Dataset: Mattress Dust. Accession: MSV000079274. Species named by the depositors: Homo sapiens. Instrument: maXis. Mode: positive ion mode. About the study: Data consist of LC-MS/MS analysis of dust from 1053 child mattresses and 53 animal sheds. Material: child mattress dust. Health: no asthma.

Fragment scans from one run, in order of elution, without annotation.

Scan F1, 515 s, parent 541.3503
strong (>30%): 541.346
medium (5-30%): 340.320
weak (<5%): 123.117 144.074 177.114 283.262 289.165 333.187 341.321 538.341 538.856 539.349

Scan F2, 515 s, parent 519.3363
strong (>30%): 519.332
medium (5-30%): 133.085 516.328 516.824 517.370
weak (<5%): 144.075 177.113 221.141 333.185 359.213 421.194

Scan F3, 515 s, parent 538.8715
strong (>30%): 123.122 133.083 144.077 177.114 188.104 283.265 333.183 340.319 341.325

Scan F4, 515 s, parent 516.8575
strong (>30%): 133.086 144.076 166.090 177.112 188.102 221.134 283.269 333.191 419.231

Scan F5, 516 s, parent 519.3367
strong (>30%): 519.331
medium (5-30%): 177.112 377.214 517.375
weak (<5%): 133.086 144.075 162.987 166.089 233.072 359.209 516.329 516.829 517.316

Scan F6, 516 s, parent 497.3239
strong (>30%): 497.318
medium (5-30%): 494.811
weak (<5%): 144.077 177.114 289.162 331.171 333.190 377.208 427.209 494.311

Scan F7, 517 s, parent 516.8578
strong (>30%): 133.085 144.077 166.090 177.111 277.095 333.186 375.206 377.210
medium (5-30%): 289.166

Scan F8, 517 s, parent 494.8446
strong (>30%): 133.084 144.078 177.113 233.071 289.160 333.191 334.186 377.216 481.255

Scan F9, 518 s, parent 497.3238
strong (>30%): 497.320
medium (5-30%): 494.811
weak (<5%): 133.084 144.076 166.089 177.112 221.143 234.076 333.191 377.208 399.268 463.255 482.260 494.314 495.309 495.810

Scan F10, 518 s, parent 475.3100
strong (>30%): 475.307
medium (5-30%): 311.297 472.300 473.344
weak (<5%): 133.084 177.112 289.160 312.297 333.189 377.217 472.796

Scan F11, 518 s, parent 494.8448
strong (>30%): 133.087 144.076 177.112 233.072 289.155 331.173 333.188 377.213 427.213

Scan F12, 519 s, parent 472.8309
strong (>30%): 133.084 144.078 166.088 177.113 188.102 233.066 311.294 333.192 377.214 450.276

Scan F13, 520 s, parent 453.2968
strong (>30%): 453.294
medium (5-30%): 133.086 450.289 450.784
weak (<5%): 177.113 451.286

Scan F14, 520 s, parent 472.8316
strong (>30%): 133.085 188.108 311.291 377.208

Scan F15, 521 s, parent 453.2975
strong (>30%): 453.291
medium (5-30%): 144.075 450.280 450.779
weak (<5%): 133.086

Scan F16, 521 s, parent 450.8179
strong (>30%): 369.296
medium (5-30%): 177.114 249.121 289.164 370.299

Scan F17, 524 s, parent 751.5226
strong (>30%): 751.517

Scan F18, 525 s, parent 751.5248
strong (>30%): 751.519

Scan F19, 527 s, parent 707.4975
strong (>30%): 707.493
weak (<5%): 177.113

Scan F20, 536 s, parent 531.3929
strong (>30%): 531.386

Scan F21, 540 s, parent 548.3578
strong (>30%): 548.350
medium (5-30%): 545.343
weak (<5%): 333.198

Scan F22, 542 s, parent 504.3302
strong (>30%): 504.325
medium (5-30%): 501.346 501.819 502.383

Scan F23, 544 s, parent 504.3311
strong (>30%): 504.328
medium (5-30%): 133.085 221.142 289.159 333.190 501.381 501.824

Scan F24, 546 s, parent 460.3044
strong (>30%): 460.301
medium (5-30%): 457.805

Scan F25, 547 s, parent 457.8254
strong (>30%): 309.281 377.214

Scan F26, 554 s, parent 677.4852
strong (>30%): 677.483

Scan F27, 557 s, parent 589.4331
strong (>30%): 589.429

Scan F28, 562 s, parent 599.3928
strong (>30%): 599.390
medium (5-30%): 133.087 144.078 177.110 311.297

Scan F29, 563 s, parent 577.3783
strong (>30%): 577.376
medium (5-30%): 166.089 377.213
weak (<5%): 133.088 574.373

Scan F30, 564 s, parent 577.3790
strong (>30%): 577.373
medium (5-30%): 144.080 377.208
